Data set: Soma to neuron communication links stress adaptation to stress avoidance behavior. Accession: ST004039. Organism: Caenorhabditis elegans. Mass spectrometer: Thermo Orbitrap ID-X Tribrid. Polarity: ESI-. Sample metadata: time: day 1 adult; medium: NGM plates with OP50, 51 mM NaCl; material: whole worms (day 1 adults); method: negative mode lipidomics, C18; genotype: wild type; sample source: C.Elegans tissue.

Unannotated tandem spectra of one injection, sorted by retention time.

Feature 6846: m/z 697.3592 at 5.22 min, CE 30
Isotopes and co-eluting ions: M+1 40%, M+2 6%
449.341	3
356.278	3
209.257	3
160.086	3
159.085	100
100.934	2

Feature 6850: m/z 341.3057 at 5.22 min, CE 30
341.309	100
240.179	37
87.009	56
59.014	79

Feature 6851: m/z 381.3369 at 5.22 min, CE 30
381.340	100
294.888	12
175.909	10
166.138	11
164.136	10
125.099	11
105.084	10
59.041	12

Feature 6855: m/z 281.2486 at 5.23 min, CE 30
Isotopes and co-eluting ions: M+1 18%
281.330	1
281.249	100
281.169	1

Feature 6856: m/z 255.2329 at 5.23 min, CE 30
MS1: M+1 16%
255.233	100
255.200	5
255.162	1

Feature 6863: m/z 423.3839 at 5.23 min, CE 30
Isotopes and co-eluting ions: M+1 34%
423.385	100
209.972	5

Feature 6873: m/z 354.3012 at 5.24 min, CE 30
231.323	88
222.527	97
218.592	88
191.703	83
191.464	91
174.460	100
84.265	79

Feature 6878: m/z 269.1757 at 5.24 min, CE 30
269.324	1
269.248	100
269.220	3
269.172	1

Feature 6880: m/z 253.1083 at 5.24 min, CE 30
209.155	100
173.894	18
101.130	19
86.108	18
54.924	20

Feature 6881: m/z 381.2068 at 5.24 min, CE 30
381.208	100
217.003	45
96.865	26

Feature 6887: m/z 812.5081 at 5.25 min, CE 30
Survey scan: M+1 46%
812.511	97
464.319	89
283.264	100
108.449	52
101.400	48

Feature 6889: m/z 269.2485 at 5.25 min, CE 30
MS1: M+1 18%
269.325	1
269.309	1
269.248	100
269.172	1

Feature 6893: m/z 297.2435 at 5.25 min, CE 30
297.244	100
62.955	5

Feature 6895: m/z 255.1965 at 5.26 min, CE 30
255.233	100
255.199	5
255.163	1

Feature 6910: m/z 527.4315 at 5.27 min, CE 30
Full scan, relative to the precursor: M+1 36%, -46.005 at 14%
527.432	100
438.376	5
292.905	5
88.956	4
61.989	5
59.014	7

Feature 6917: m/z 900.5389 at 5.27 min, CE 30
739.685	42
619.959	37
382.933	43
301.219	100
205.992	49
134.912	57

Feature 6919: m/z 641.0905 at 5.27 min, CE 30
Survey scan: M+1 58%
543.051	62
159.634	49
146.294	51
97.192	48
94.997	100
86.058	50

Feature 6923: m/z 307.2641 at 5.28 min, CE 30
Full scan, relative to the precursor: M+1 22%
307.356	1
307.264	100
307.192	1
307.171	1

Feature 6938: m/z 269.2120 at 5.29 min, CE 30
269.325	1
269.309	1
269.249	100
269.172	1

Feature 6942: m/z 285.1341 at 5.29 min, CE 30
285.136	36
59.014	100

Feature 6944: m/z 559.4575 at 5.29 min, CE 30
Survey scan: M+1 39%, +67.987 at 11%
344.753	89
302.348	93
247.584	85
196.857	84
150.211	81
108.557	85
62.455	100

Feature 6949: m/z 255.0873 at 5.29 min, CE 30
255.233	100
255.199	5
255.163	1
255.124	1

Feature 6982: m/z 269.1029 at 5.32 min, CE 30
269.325	1
269.248	100
269.172	1

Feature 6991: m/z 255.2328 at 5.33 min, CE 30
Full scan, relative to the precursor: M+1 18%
255.233	100
173.045	1

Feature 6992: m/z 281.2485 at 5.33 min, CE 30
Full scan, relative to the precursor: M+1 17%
281.249	100
69.040	1

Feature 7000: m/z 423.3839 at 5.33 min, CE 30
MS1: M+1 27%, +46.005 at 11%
423.386	100
317.654	8
185.464	8
114.312	9
94.228	7
84.914	8
65.103	8
63.870	8
61.988	12

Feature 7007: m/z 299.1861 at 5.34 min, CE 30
299.190	96
277.052	40
217.003	100
192.126	33
104.020	27
99.045	33
87.009	61
83.946	25
64.914	26
59.014	59

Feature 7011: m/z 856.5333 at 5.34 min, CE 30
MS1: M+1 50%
782.504	36
744.074	26
502.066	27
295.227	30
289.180	26
281.249	100
279.233	62
241.219	50
240.788	25

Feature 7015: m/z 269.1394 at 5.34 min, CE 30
269.324	1
269.249	100
269.172	1

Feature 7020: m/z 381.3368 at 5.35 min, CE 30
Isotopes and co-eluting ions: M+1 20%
381.340	100
323.505	21
122.750	22
115.039	19
113.245	20
51.629	20

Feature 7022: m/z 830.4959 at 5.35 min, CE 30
483.318	48
301.217	67
283.264	100

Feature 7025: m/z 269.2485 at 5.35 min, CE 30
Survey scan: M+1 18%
269.324	1
269.249	100
269.172	1

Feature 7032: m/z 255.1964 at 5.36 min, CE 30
255.199	100
173.045	15

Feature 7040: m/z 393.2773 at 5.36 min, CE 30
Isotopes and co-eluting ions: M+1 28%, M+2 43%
279.381	96
91.822	89
67.918	100
55.427	93
52.979	94

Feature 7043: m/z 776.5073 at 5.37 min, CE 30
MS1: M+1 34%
514.385	14
466.296	17
309.207	33
291.197	47
281.251	21
269.249	100
209.116	16
196.040	14
171.103	30
140.012	12
116.978	12

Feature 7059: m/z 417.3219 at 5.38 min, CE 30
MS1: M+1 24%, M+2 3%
59.014	100

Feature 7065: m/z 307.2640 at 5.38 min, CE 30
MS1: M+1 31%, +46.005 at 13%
307.264	100
266.727	5
200.840	5
129.093	5
59.014	7

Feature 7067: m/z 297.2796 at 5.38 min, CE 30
297.281	100
123.083	9

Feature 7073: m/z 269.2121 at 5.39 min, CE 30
269.325	1
269.248	100
269.216	5
269.175	1

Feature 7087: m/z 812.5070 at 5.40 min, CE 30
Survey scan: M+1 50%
812.500	49
388.111	42
283.266	100
245.117	39
140.880	45
